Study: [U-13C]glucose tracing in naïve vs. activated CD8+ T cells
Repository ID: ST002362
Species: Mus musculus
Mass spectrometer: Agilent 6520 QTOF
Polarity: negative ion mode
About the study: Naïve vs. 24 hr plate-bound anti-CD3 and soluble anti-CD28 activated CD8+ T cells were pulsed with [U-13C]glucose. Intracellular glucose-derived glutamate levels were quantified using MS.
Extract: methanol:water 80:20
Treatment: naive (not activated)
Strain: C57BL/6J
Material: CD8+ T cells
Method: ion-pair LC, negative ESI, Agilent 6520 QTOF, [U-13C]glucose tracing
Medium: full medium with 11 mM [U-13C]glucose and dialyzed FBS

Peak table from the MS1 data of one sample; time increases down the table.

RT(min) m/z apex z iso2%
4.09 305.018 1.3e3 - -
4.09 351.009 1.3e3 - -
4.09 363.018 1.2e3 - -
4.09 267.093 1.7e3 - -
4.10 245.988 1.4e3 - -
4.10 220.995 1.3e3 - -
4.10 401.015 1.2e3 - -
4.10 449.021 1.1e3 - -
4.11 233.049 1.8e3 - -
4.11 243.901 3.2e3 - -
4.11 194.992 1.5e3 - -
4.11 144.995 1.3e3 - -
4.11 359.005 1.1e3 - -
4.12 289.011 1.1e3 - -
4.13 203.004 1.1e3 - -
4.13 241.009 1.1e3 - -
4.14 241.901 1.1e3 - -
4.15 175.030 1.4e3 - -
4.15 245.897 1.3e3 - -
4.15 301.124 1.3e3 - -
4.16 207.013 1.7e3 - -
4.17 353.046 1.3e3 - -
4.18 248.979 1.3e3 - -
4.20 248.983 1.3e3 - -
4.21 134.018 1.2e3 - -
4.22 245.987 1.4e3 - -
4.24 188.042 1.5e3 - -
4.27 145.013 1.1e3 - -
4.28 146.966 1.7e3 - -
4.28 457.245 1.4e3 1 -
4.28 241.901 1.3e3 - -
4.29 243.902 2.0e3 - -
4.29 110.975 2.0e3 - -
4.29 171.012 1.5e3 - -
4.29 111.006 1.2e3 - -
4.30 129.019 2.8e3 - -
4.31 175.029 2.1e3 - -
4.31 435.258 1.6e3 - -
4.32 156.997 1.6e3 - -
4.33 272.123 1.7e3 - -
4.33 409.242 1.4e3 - -
4.33 248.982 1.3e3 - -
4.34 175.034 1.7e3 - -
4.34 154.967 3.2e3 - -
4.34 291.007 1.1e3 - -
4.35 114.996 2.3e3 - -
4.36 161.010 1.8e3 - -
4.36 136.993 1.8e3 - -
4.36 194.995 1.2e3 - -
4.36 341.006 1.1e3 - -
4.36 175.027 2.0e3 - -
4.36 96.968 1.3e3 - -
4.37 482.302 2.1e3 - -
4.37 325.188 1.6e3 - -
4.37 280.138 1.6e3 2 -
4.37 144.995 1.5e3 - -
4.37 339.203 1.1e3 - -
4.38 296.988 2.2e3 - -
4.39 528.282 1.3e3 1 -
4.39 274.128 2.7e3 - -
4.39 287.146 1.7e3 1 -
4.40 379.146 1.4e3 - -
4.40 259.004 1.2e3 - -
4.41 144.994 1.5e3 - -
4.41 547.269 1.2e3 1 -
4.41 189.033 1.2e3 - -
4.42 200.989 2.0e3 - -
4.42 209.006 1.1e3 - -
4.42 274.131 3.0e3 2 -
4.43 341.009 1.1e3 - -
4.43 311.172 1.6e3 - -
4.45 191.055 2.9e3 - -
4.47 189.035 1.3e3 - -
4.47 132.867 1.3e3 - -
4.47 259.114 2.0e3 - -
4.47 69.999 1.4e3 - -
4.48 195.811 1.9e3 - -
4.49 199.805 1.3e3 - -
4.49 197.808 2.1e3 - -
4.49 163.060 1.2e3 - -
4.50 194.013 1.7e3 - -
4.51 185.011 1.7e3 - -
4.51 134.865 1.4e3 - -
4.52 122.976 2.0e3 - -
4.52 181.072 1.2e3 - -
4.52 191.052 1.8e3 - -
4.52 311.167 1.1e3 - -
4.53 194.991 1.1e3 - -
4.54 178.814 1.1e3 - -
4.54 191.048 1.6e3 - -
4.55 254.016 1.2e3 - -
4.55 305.012 2.8e3 - -
4.56 140.986 2.5e3 - -
4.56 129.018 1.8e3 - -
4.56 241.758 1.4e3 - -
4.57 191.053 2.0e3 - -
4.58 250.739 1.1e3 - -
4.58 78.918 1.4e3 - -
4.58 80.916 1.3e3 - -
4.58 285.707 1.8e3 - -
4.58 220.766 1.1e3 - -
4.59 222.765 2.4e3 - -
4.59 375.605 2.0e3 - -
4.59 287.704 1.7e3 - -
4.59 296.686 1.4e3 - -
4.59 331.655 2.2e3 - -
4.59 224.762 1.7e3 - -
4.59 329.657 1.7e3 - -
4.59 377.601 1.4e3 - -
4.59 252.735 1.1e3 - -
4.60 296.983 1.8e3 - -
4.60 999.922 1.6e3 1 94
4.62 294.988 1.3e3 - -
4.62 122.976 1.3e3 - -
4.62 254.013 1.2e3 - -
4.62 142.997 1.3e3 - -
4.63 129.017 2.1e3 - -
4.63 182.988 1.1e3 - -
4.63 306.014 1.2e3 - -
4.64 464.314 3.3e3 1 -
4.64 287.003 1.8e3 - -
4.65 614.345 1.9e3 1 -
4.65 612.330 2.8e3 - -
4.66 558.331 2.4e3 1 38
4.67 590.346 2.0e3 1 -
4.67 508.341 1.8e3 1 -
4.69 554.351 2.0e3 1 -
4.69 556.320 1.8e3 - -
4.69 296.984 1.6e3 - -
4.69 506.326 1.4e3 1 -
4.70 554.345 2.4e3 1 -
4.70 564.330 2.2e3 1 -
4.71 552.354 1.5e3 1 -
4.72 543.340 1.8e3 1 -
4.72 608.319 1.2e3 1 -
4.73 524.279 1.7e3 - -
4.73 264.935 1.1e3 - -
4.74 538.315 3.3e3 1 -
4.75 612.331 2.8e3 1 -
4.75 464.314 2.2e3 1 -
4.75 614.346 1.9e3 1 -
4.75 177.038 1.8e3 - -
4.76 500.279 2.8e3 - -
4.76 590.343 1.8e3 1 -
4.76 296.984 1.6e3 - -
4.76 508.337 1.3e3 1 -
4.77 558.328 2.7e3 1 19
4.77 114.993 1.8e3 - -
4.78 506.325 1.1e3 1 -
4.78 554.345 2.3e3 1 -
4.78 556.319 1.8e3 - -
4.78 967.005 1.1e3 - -
4.79 554.350 2.4e3 1 -
4.79 512.300 1.8e3 1 -
4.80 564.329 2.1e3 1 -
4.80 530.301 3.3e3 - -
4.80 552.356 1.2e3 - -
4.81 532.299 1.6e3 - -
4.81 543.340 1.9e3 - -
4.81 608.318 1.1e3 - -
4.82 176.028 2.1e3 - -
4.82 114.995 2.0e3 - -
4.82 163.060 1.2e3 - -
4.82 289.013 1.1e3 - -
4.83 538.316 3.3e3 1 -
4.83 524.281 1.2e3 1 -
4.84 526.335 2.4e3 1 -
4.85 500.279 1.6e3 - -
4.86 478.293 3.0e3 1 -
4.87 226.983 2.8e3 - -
4.87 512.301 1.6e3 1 -
4.93 357.054 2.8e3 - -
4.96 243.061 2.7e3 - -
4.97 289.066 1.3e3 - -
4.97 226.980 2.0e3 - -
4.98 248.971 1.1e3 - -
5.01 223.117 1.6e3 - -
5.02 296.983 1.5e3 - -
5.03 226.981 2.0e3 - -
5.04 248.966 1.3e3 - -
5.06 170.996 2.4e3 - -
5.09 209.066 1.1e3 - -
5.10 216.934 1.4e3 - -
5.10 218.933 1.2e3 - -
5.12 167.055 1.6e3 - -
5.13 264.935 3.5e3 - -
5.14 216.934 1.3e3 - -
5.17 218.931 1.1e3 - -
5.17 306.073 1.5e3 - -
5.17 526.246 1.4e3 1 -
5.17 168.065 1.3e3 - -
5.17 344.029 1.1e3 - -
5.18 1034.992 2.1e3 - -
5.20 96.969 1.7e3 - -
5.21 271.056 2.8e3 - -
5.21 327.022 2.2e3 - -
5.23 248.962 1.4e3 - -
5.23 138.971 1.5e3 - -
5.24 248.967 1.4e3 - -
5.24 243.062 1.2e3 - -
5.24 226.980 2.2e3 - -
5.25 265.017 2.8e3 - -
5.25 214.048 1.3e3 - -
5.28 135.029 2.9e3 - -
5.28 193.019 1.5e3 - -
5.31 206.102 2.9e3 - -
5.32 198.072 2.8e3 - -
5.32 203.081 3.5e3 - -
5.32 226.982 2.5e3 - -
5.33 111.009 1.3e3 - -
5.34 126.055 1.2e3 - -
5.34 147.030 1.1e3 - -
5.35 126.990 1.4e3 - -
5.36 158.846 1.2e3 - -
5.37 411.109 1.7e3 - -
5.37 225.018 1.1e3 - -
5.38 139.984 1.7e3 - -
5.39 201.801 2.2e3 - -
5.40 226.986 1.6e3 - -
5.40 239.060 1.2e3 - -
5.41 203.082 1.3e3 - -
5.43 164.071 2.3e3 - -
5.43 136.863 1.6e3 - -
5.44 619.290 1.6e3 - -
5.45 172.843 1.4e3 - -
5.45 130.086 1.4e3 - -
5.45 179.054 1.3e3 - -
5.46 174.840 1.3e3 - -
5.47 956.972 1.8e3 - -
5.48 460.173 1.8e3 - -
5.50 134.047 2.0e3 - -
5.51 619.302 2.2e3 1 21
5.53 201.803 2.0e3 - -
5.53 208.937 1.6e3 - -
5.59 186.918 1.1e3 - -
5.63 262.758 1.8e3 - -
5.64 1033.988 1.3e3 - -
5.65 410.623 2.7e3 - -
5.66 552.499 1.4e3 - -
5.69 566.532 1.1e3 - -
5.71 118.931 3.3e3 - -
5.71 1010.101 1.7e3 - -
5.71 342.731 1.4e3 - -
5.71 1000.113 2.7e3 - -
5.71 120.928 1.5e3 - -
5.71 930.172 1.4e3 1 83
5.71 1301.844 1.2e3 - -
5.72 998.115 1.3e3 - -
5.72 702.376 2.7e3 - -
5.72 786.303 1.5e3 - -
5.72 1225.912 1.5e3 - -
5.72 268.796 1.1e3 - -
5.73 1008.102 3.0e3 - -
5.73 776.310 2.4e3 - -
5.73 1227.910 1.6e3 - -
5.73 1229.907 1.4e3 - -
5.73 860.236 1.3e3 - -
5.73 928.175 1.4e3 - -
5.75 132.013 2.3e3 - -
5.75 205.948 1.1e3 - -
5.77 114.894 1.5e3 - -
5.77 858.235 1.9e3 - -
5.77 852.242 1.9e3 - -
5.77 188.916 1.4e3 - -
5.77 488.568 1.2e3 - -
5.77 784.300 3.1e3 - -
5.77 710.366 2.3e3 - -
5.77 636.433 2.2e3 - -
5.77 412.629 1.9e3 - -
5.78 854.240 2.6e3 - -
5.78 856.238 2.4e3 - -
5.78 562.498 2.0e3 - -
5.78 712.371 1.2e3 - -
5.78 478.574 3.5e3 - -
5.78 338.694 2.4e3 - -
5.78 552.509 2.1e3 - -
5.78 626.444 1.3e3 - -
5.79 186.919 3.5e3 - -
5.80 316.727 1.8e3 - -
5.80 318.724 1.2e3 - -
5.81 92.928 3.4e3 - -
5.81 94.925 2.0e3 - -
5.85 201.801 2.0e3 - -
5.89 134.868 1.8e3 - -
5.89 217.029 1.8e3 - -
5.90 149.994 1.2e3 - -
5.91 956.976 2.3e3 - -
5.91 132.867 1.6e3 - -
5.91 1033.988 2.0e3 - -
5.91 134.864 1.4e3 - -
5.92 226.979 2.9e3 - -
5.97 568.626 2.3e3 - -
5.97 654.550 1.1e3 - -
5.97 626.583 2.7e3 - -
5.97 1264.119 1.7e3 - -
5.98 822.424 2.9e3 - -
5.98 973.322 1.8e3 - -
5.98 828.425 1.6e3 - -
5.98 1173.181 1.3e3 - -
5.98 617.566 3.2e3 - -
5.98 681.525 2.1e3 - -
5.98 804.468 1.9e3 - -
5.98 1150.201 1.4e3 1 -
5.98 906.367 1.2e3 - -
5.98 1022.286 1.1e3 - -
5.99 732.486 3.1e3 - -
5.99 594.590 1.6e3 - -
5.99 683.527 1.1e3 - -
5.99 1265.120 1.1e3 - -
5.99 390.716 3.1e3 - -
5.99 614.568 2.5e3 1 -
5.99 1117.219 1.9e3 - -
5.99 1175.181 1.6e3 1 -
5.99 964.328 1.4e3 - -
5.99 1260.121 1.1e3 - -
5.99 941.341 2.5e3 - -
5.99 1090.239 2.5e3 1 -
5.99 1147.200 1.6e3 - -
5.99 705.505 1.3e3 - -
5.99 1316.084 1.3e3 - -
5.99 1033.279 1.2e3 - -
6.00 908.364 3.2e3 1 -
6.00 826.420 2.7e3 - -
6.00 860.412 2.1e3 - -
6.00 1148.198 2.1e3 - -
6.00 1029.279 2.1e3 - -
6.00 1262.119 1.6e3 - -
6.00 587.587 1.5e3 - -
6.00 1003.299 1.4e3 - -
6.00 156.877 1.2e3 - -
6.00 793.443 3.4e3 - -
6.00 882.381 3.4e3 - -
6.00 763.465 3.0e3 - -
6.00 999.301 2.7e3 1 72
6.00 1380.038 1.8e3 - -
6.00 821.426 1.8e3 - -
6.00 706.503 1.7e3 - -
6.00 1115.226 1.6e3 - -
6.00 1119.222 1.3e3 - -
6.00 1143.203 1.3e3 - -
6.00 1114.220 1.2e3 - -
6.00 1232.144 1.2e3 - -
6.00 1495.955 1.1e3 - -
6.01 646.545 3.5e3 - -
6.01 508.645 3.0e3 - -
6.01 884.381 2.8e3 1 57
6.01 332.756 2.6e3 - -
6.01 652.546 2.4e3 - -
6.01 1204.160 2.2e3 1 86
6.01 880.386 2.0e3 - -
6.01 1056.265 1.9e3 1 -
6.01 1233.140 1.6e3 1 97
6.01 938.346 1.5e3 - -
6.01 1177.179 1.3e3 - -
6.01 1408.019 1.1e3 - -
6.01 848.407 2.6e3 1 -
6.01 940.342 2.5e3 - -
6.01 592.582 2.5e3 - -
6.01 1144.201 2.4e3 1 -
6.01 942.340 2.2e3 1 68
6.01 1058.261 2.1e3 1 77
6.01 827.423 2.0e3 - -
6.01 672.529 1.7e3 - -
6.01 1326.078 1.7e3 - -
6.01 1036.287 1.7e3 - -
6.01 708.501 1.6e3 - -
6.01 762.467 1.5e3 - -
6.01 1149.203 1.5e3 - -
6.01 879.387 1.3e3 - -
6.01 1055.265 1.3e3 - -
6.01 788.448 1.3e3 - -
6.01 1328.079 1.1e3 - -
6.01 1024.286 3.3e3 - -
6.01 1086.241 3.2e3 1 102
6.01 1320.079 3.1e3 - -
6.01 881.382 2.7e3 - -
6.01 971.320 2.6e3 - -
6.01 588.585 2.6e3 - -
6.01 939.343 2.5e3 - -
6.01 214.838 2.5e3 - -
6.01 1318.083 2.3e3 - -
6.01 998.302 2.3e3 - -
6.01 1116.221 2.2e3 - -
6.01 997.304 1.6e3 - -
6.01 645.545 1.5e3 - -
6.01 1435.998 1.5e3 1 -
6.01 1142.205 1.3e3 - -
6.01 1266.122 1.2e3 1 73
6.01 1062.262 1.1e3 - -
6.02 825.421 3.5e3 - -
6.02 823.422 3.3e3 - -
6.02 1322.078 3.2e3 1 78
6.02 1146.199 2.8e3 - -
6.02 684.531 2.6e3 - -
6.02 851.403 2.4e3 - -
6.02 707.501 1.9e3 - -
6.02 1084.244 1.9e3 1 -
6.02 1092.241 1.8e3 - -
6.02 733.485 1.6e3 - -
6.02 1382.039 1.6e3 1 -
